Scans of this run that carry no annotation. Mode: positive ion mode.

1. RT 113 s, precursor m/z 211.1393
105.0687 = 463;
121.0754 = 1119;
122.0830 = 464;
123.0909 = 560;
129.0686 = 526;
132.0799 = 709;
133.0643 = 1088;
135.0910 = 705;
136.0988 = 4340;
137.1022 = 403;
150.0911 = 464;
151.1225 = 9999;
152.1258 = 936;
193.1337 = 1359

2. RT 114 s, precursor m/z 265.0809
97.9677 = 1205;
100.0202 = 1048;
100.0381 = 3642;
102.0364 = 1406;
102.0538 = 9999;
113.9618 = 298;
118.0327 = 295;
118.0661 = 279;
120.0647 = 985;
134.0265 = 452;
144.0430 = 323;
146.0267 = 3249;
147.0277 = 380;
199.0718 = 471

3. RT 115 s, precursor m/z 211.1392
95.0592 = 375;
121.0753 = 695;
122.0832 = 576;
123.0905 = 739;
135.0913 = 605;
136.0988 = 3994;
137.1019 = 278;
151.1225 = 9999;
152.1258 = 903;
165.1385 = 368;
193.1335 = 1535

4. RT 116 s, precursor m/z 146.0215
95.0468 = 1340;
102.0447 = 1083;
103.0535 = 9999;
105.0474 = 1959;
108.9788 = 928;
114.0303 = 928;
114.0437 = 1083;
116.0480 = 1753;
117.0452 = 1700;
117.0549 = 2370;
121.0344 = 1134;
121.0769 = 2370;
122.0144 = 1289;
134.0730 = 980

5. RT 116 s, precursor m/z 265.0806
97.9681 = 1929;
100.0209 = 711;
100.0385 = 4887;
102.0540 = 9999;
103.0572 = 799;
118.0319 = 398;
118.0478 = 413;
120.0659 = 1438;
139.0503 = 410;
141.0004 = 753;
146.0266 = 5004;
147.0284 = 386;
152.0158 = 691;
192.0921 = 425

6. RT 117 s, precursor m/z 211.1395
95.0593 = 404;
121.0752 = 851;
122.0830 = 542;
123.0906 = 628;
135.0909 = 696;
136.0989 = 3796;
137.1025 = 356;
151.1223 = 9999;
152.1259 = 966;
165.1388 = 329;
193.1336 = 1450

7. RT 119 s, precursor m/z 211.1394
95.0591 = 367;
109.0754 = 250;
121.0752 = 904;
122.0832 = 586;
123.0905 = 624;
135.0912 = 781;
136.0988 = 3935;
137.1027 = 381;
151.1225 = 9999;
152.1266 = 1083;
165.1387 = 342;
193.1336 = 1155

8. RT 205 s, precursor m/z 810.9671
126.0540 = 1926;
128.0700 = 2636;
138.0544 = 4936;
146.0803 = 879;
168.0656 = 2220;
170.0812 = 7402;
188.0918 = 9999;
189.0954 = 1037;
200.0557 = 731;
204.0865 = 1311;
218.0661 = 2390;
405.1512 = 935;
421.1451 = 1781;
608.2300 = 1484

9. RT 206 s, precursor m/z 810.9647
126.0542 = 1979;
128.0702 = 2649;
138.0544 = 4516;
146.0809 = 920;
168.0656 = 1815;
170.0811 = 6801;
171.0848 = 855;
188.0917 = 9999;
189.0954 = 1031;
204.0869 = 1037;
218.0665 = 2040;
405.1508 = 828;
421.1459 = 1598;
608.2294 = 1531

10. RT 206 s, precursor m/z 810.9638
126.0544 = 598;
128.0700 = 678;
138.0546 = 2827;
168.0657 = 1903;
170.0813 = 4460;
188.0918 = 9999;
189.0955 = 775;
204.0868 = 1337;
218.0659 = 1505;
405.1510 = 1144;
421.1450 = 2124;
423.1608 = 704;
608.2294 = 3381;
609.2336 = 1005

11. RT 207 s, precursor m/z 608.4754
96.0429 = 930;
126.0545 = 3327;
128.0702 = 4367;
138.0544 = 9999;
139.0576 = 859;
146.0799 = 1307;
168.0658 = 1972;
170.0812 = 7904;
171.0850 = 608;
188.0917 = 8827;
189.0953 = 864;
200.0547 = 1612;
218.0661 = 2180;
421.1459 = 912

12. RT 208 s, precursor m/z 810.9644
126.0540 = 682;
128.0699 = 683;
138.0545 = 2423;
168.0654 = 1758;
170.0812 = 4126;
188.0918 = 9999;
189.0946 = 872;
204.0868 = 1232;
218.0657 = 1247;
405.1501 = 1078;
421.1448 = 2059;
423.1596 = 735;
608.2290 = 3305;
609.2311 = 859

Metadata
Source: Photorhabdus or Xenorhabdus
Instrument: impact
Preparation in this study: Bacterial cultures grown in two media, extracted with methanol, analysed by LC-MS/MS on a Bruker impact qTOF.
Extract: methanol
Method: Bruker impact qTOF LC-MS/MS
Material: bacterial culture extract
Data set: PhotoXeno Thai screen
